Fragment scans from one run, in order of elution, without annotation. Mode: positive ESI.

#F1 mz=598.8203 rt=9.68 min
strong (>30%): 158.9636 226.9480 362.9262
medium (5-30%): 90.9776 106.0457 175.1369 193.0822 227.9559 241.1059 284.8065 294.8903 294.9490 300.2898 326.9353 333.7017 360.2509 363.9356 364.9128 386.9765 430.9047 433.0157 465.9859 528.8842 556.9948 578.6025 595.5012 596.4473 597.3190

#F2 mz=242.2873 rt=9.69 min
strong (>30%): 90.9784 107.9652 139.1097
medium (5-30%): 116.9732 182.1522

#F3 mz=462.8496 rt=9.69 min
strong (>30%): 90.9778 158.9622 226.9478
medium (5-30%): 192.9221 228.9527 326.8771
weak (<5%): 91.9549 108.9893 140.0672 147.0498 189.0158 222.9671 233.0733 241.1060 256.9629 282.8195 305.1359 326.9164 326.9555 344.8094 347.9730 393.0523 395.9485 398.1150 459.2998 460.2245 461.1997 461.2426

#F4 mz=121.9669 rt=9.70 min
strong (>30%): 121.9647
medium (5-30%): 121.8621 122.0704 122.0944
weak (<5%): 120.9832 121.0763

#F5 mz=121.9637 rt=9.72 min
strong (>30%): 121.9656
medium (5-30%): 122.0727 122.0966
weak (<5%): 121.0768

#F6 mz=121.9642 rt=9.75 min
strong (>30%): 121.9670
medium (5-30%): 98.9495

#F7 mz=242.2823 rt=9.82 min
strong (>30%): 242.2813
medium (5-30%): 107.9679
weak (<5%): 130.0648 167.0692 184.8868 209.1464

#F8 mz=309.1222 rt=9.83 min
strong (>30%): 82.9464 139.0643 160.0765 165.0913 172.9768 174.9845 208.9150 241.0792 274.1538 307.1450
medium (5-30%): 90.9763 221.0223 241.0399 252.8745 263.1269 268.9955 307.2483

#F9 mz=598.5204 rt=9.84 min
strong (>30%): 226.9488 598.5162
medium (5-30%): 90.9774 132.9844 158.9652 263.9651 294.9368 327.9942 362.9288 430.9123 460.9829 462.8695 532.9618
weak (<5%): 101.0737 147.0140 162.0133 235.9588 298.1706 300.2904 336.9133 337.2701 364.9805 415.9699 524.2939 531.3686 531.8759 543.4967 552.0068

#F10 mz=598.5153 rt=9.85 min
strong (>30%): 226.9497 294.9368 598.5149
medium (5-30%): 90.9784 158.9595 326.8978 362.9239 363.9218 430.9039 596.5862
weak (<5%): 228.9383 255.0030 256.9301 259.8936 261.1396 270.9662 284.8140 295.9506 338.1507 364.9742 394.8920 459.0145 463.7662 472.8987 531.0050 531.0383 554.9088 595.4199

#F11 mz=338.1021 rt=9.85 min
strong (>30%): 338.1068
medium (5-30%): 95.0787 132.9943 135.0022 171.0614 190.9094 200.9552 203.0478 204.9889 272.9631 275.1595 290.9740 291.9925 336.0446 336.1834

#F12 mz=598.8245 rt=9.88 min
strong (>30%): 158.9631 226.9494
medium (5-30%): 90.9789 191.9787 227.9585 228.9568 324.8996 334.0114 362.9259 533.0014 578.9490 596.3928 596.5983
weak (<5%): 123.0539 156.9440 158.9155 228.8360 273.1352 294.9402 298.9791 315.0495 328.9230 335.2892 364.7835 431.1874 487.8856 488.9877 512.8354

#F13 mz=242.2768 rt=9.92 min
strong (>30%): 90.9796 107.9667 158.9627
medium (5-30%): 184.8866

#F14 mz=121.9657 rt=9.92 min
strong (>30%): 121.9666
weak (<5%): 105.0698 105.9524 106.0337

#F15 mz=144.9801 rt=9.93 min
strong (>30%): 121.9657 144.9807
medium (5-30%): 123.9635 131.9610
weak (<5%): 122.9682

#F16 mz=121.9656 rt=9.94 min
strong (>30%): 121.9665
medium (5-30%): 121.9167 122.0708 122.1005

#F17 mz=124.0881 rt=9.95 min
strong (>30%): 124.0866
weak (<5%): 83.0614 84.0877

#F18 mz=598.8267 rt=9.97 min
strong (>30%): 90.9783 158.9640 226.9499
medium (5-30%): 167.9733 185.0091 186.9003 195.9694 233.1707 245.9382 280.3300 294.9306 313.2794 328.3182 336.9238 362.8557 362.9222 394.0404 395.8658 430.9085 459.1497 459.9589 460.8785 462.8761 493.8958 528.8526 582.3272 596.5049 596.5876

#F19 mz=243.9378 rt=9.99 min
strong (>30%): 242.2811
medium (5-30%): 85.1015 90.9784 107.9666 133.9751 176.0286 181.9763 187.0027 204.1131 234.8976 242.2336
weak (<5%): 175.0157 189.1202

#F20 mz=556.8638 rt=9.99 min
strong (>30%): 90.9786 195.9740 216.9227 218.9259 226.9460 227.9444 273.1777 284.8108 352.9073 420.8819 465.2248 490.9459 554.3900
medium (5-30%): 158.9589 184.8889 189.0504 216.9032 232.9824 284.7561 284.9019 418.9913 421.8875 423.0006 464.5222 553.3793 553.6366 553.8466 554.3419

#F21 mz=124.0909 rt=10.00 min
strong (>30%): 83.0643 107.0599

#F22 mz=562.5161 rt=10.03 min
strong (>30%): 90.9763 226.9488 559.5206 560.5256 562.5135
medium (5-30%): 80.9496 87.0579 158.9604 159.9690 172.9753 228.9727 250.0236 271.8840 298.3492 334.8288 366.9106 393.0143 418.9384 430.9061 465.8518 467.2827 543.3484 559.3854 559.5933 559.8155 560.0661 560.3843 560.4791

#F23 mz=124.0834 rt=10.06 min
strong (>30%): 124.0866
weak (<5%): 83.0606 84.0393 105.9495

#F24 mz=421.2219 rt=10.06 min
strong (>30%): 82.9473 90.9775 216.9218 218.9151 226.9502 240.9479 321.1427 352.8978 419.2904
medium (5-30%): 158.9590 174.9729 181.9462 221.0540 227.9578 251.0088 252.9487 286.9886 288.0907 321.1048 327.8246 329.2143 337.9929 351.0060 351.1170 352.8017 352.9812 354.8916 380.9663

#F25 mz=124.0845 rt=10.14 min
strong (>30%): 124.0863
weak (<5%): 82.0665 83.0468 85.0760

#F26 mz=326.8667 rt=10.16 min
strong (>30%): 90.9771 158.9626
medium (5-30%): 108.9881 190.9030 235.1288 261.8940
weak (<5%): 122.9755 172.9921 176.9812 185.0253 189.0610 190.9324 191.1478 192.9717 193.1121 194.2005 208.9148 223.9489 232.0016 232.9068 233.9007 245.8822 279.9039 282.3132 312.0682

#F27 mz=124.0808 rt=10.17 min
strong (>30%): 83.0596 105.9621
medium (5-30%): 97.0333 107.0606

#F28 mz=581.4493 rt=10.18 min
strong (>30%): 226.9488 325.2104 581.4545
medium (5-30%): 90.9771 106.9628 152.9634 158.9612 185.8836 195.9681 200.9506 216.9229 240.8521 243.0993 243.9425 263.9522 272.1976 279.0823 301.2123 326.2114 345.0830 379.9161 384.3427 399.9250 447.9082 537.5550 578.4728 578.6546 578.9686

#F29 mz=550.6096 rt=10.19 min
strong (>30%): 90.9813 107.9665 118.9704 168.0056 216.9221 243.9368 262.9756 296.3274 298.3360 299.3446 301.0066 305.9661 387.0074 390.3976 413.9496 420.2748 435.3556 480.8289 517.6804 547.4754
medium (5-30%): 140.0666 226.9516 229.0684 256.9388 276.9470 286.9850 384.8282 482.9474

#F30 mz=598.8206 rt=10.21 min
strong (>30%): 158.9632 226.9489
medium (5-30%): 90.9783 162.9934 228.9531 256.9085 294.9358 362.9249 430.9152 462.9391 481.0094 533.0615 539.1445
weak (<5%): 101.0724 147.8938 256.0863 276.9470 296.8970 314.9882 363.9304 364.9119 404.9166 430.8830 446.8682 462.9849 516.7828 530.9672 551.0206

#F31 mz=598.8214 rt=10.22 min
strong (>30%): 226.9488 362.9261
medium (5-30%): 90.9793 135.0011 157.0856 158.9642 227.9572 294.9427 394.8862 430.9094 528.0073 528.9915 531.1600 596.5903
weak (<5%): 123.0452 176.9732 195.9735 226.9077 256.9607 267.0011 295.0975 295.8958 298.9867 327.8064 342.2275 396.9147 504.9333 595.3879

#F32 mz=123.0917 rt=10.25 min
strong (>30%): 123.0912
weak (<5%): 83.0639

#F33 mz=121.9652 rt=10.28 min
strong (>30%): 121.9663
weak (<5%): 108.0806

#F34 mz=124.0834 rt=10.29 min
strong (>30%): 124.0865
weak (<5%): 83.0620 84.0820 107.0624 108.0795

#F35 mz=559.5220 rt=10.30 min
strong (>30%): 90.9759 158.9604 226.9482 420.8797 422.8773
medium (5-30%): 82.9487 106.9675 139.0736 148.9652 216.9620 242.2794 286.9438 288.9449 321.2402 326.8809 352.8852 353.0391 394.0967 415.0352 424.9438 430.9139 473.2740 490.9675 497.3556 501.2595 518.9868 536.3574 540.9429

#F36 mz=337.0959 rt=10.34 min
strong (>30%): 337.1003
medium (5-30%): 111.0813 132.9888 134.9998 227.0175 229.2187 335.2640
weak (<5%): 106.9631 278.9603

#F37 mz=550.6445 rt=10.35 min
strong (>30%): 107.9657 184.8906 226.9463 237.9885 298.3460 299.3242 299.3565 346.9169 505.9865
medium (5-30%): 90.9749 153.0978 218.9103 261.0637 276.9392 283.0597 284.8882 295.1414 341.9452 343.2153 344.9190 346.9988 382.2353 426.2943 442.9234 455.4789 483.3923 485.3135 486.7586

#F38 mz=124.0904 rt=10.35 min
strong (>30%): 124.0870
weak (<5%): 82.0671 83.0646

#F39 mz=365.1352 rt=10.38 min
strong (>30%): 90.9775 158.9622 226.9481
medium (5-30%): 147.0152 228.0278 228.9683 296.9741 319.0835 365.1380
weak (<5%): 158.9224 162.9081 162.9969 175.0332 184.8876 249.0452 298.9951 299.0700 321.0922 327.0985 363.0050 363.2538

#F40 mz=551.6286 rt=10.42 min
strong (>30%): 551.6343
medium (5-30%): 298.3416 355.1689 482.9827
weak (<5%): 140.0647 158.9661 181.0172 184.8848 215.9984 216.9206 217.9583 234.9459 247.0479 248.0509 264.2652 266.2087 282.2795 294.9302 296.3315 314.1550 318.9971 335.0003 336.9322 414.9952 473.7982 481.2777 542.4667 548.6459

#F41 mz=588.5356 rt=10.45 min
strong (>30%): 588.5411
medium (5-30%): 90.9759 132.9834 158.9543 179.0284 182.9833 190.0146 200.9469 205.0379 216.9221 218.9214 226.9494 264.9718 283.0172 318.0247 329.9648 353.0527 387.0122 409.1917 470.9542 495.9323 504.3917 522.9701 548.0375 553.3546 574.5177 577.2513 586.4479

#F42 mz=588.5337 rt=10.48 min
strong (>30%): 588.5282
medium (5-30%): 82.9500 90.9792 184.8840 216.8979 226.9527 227.9568 282.9753 283.9774 320.8527 324.9836 352.9046 450.9762 518.9606 585.3343 585.5175
weak (<5%): 135.0004 158.9604 191.1763 245.9289 284.0517 303.9512 305.0942 323.1499 343.1700 352.8654 459.0058 519.2781

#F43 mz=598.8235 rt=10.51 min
strong (>30%): 158.9626 226.9485 362.9256
medium (5-30%): 90.9770 200.9511 217.0791 227.9772 235.0370 247.9611 294.9348 323.0141 329.2391 430.9189 431.7796 470.0357 537.0638 556.9771 595.4856 595.6035
weak (<5%): 135.0010 234.0251 270.9677 283.2796 337.0984 359.9534 394.9337 559.6176 596.3743

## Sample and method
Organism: Homo sapiens
Instrument: impact
Material: feces
Extract: ethanol-water (9:1)
Time: day 24
Clinical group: healthy
Method: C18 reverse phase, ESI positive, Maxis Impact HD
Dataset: Malawi Legume Study
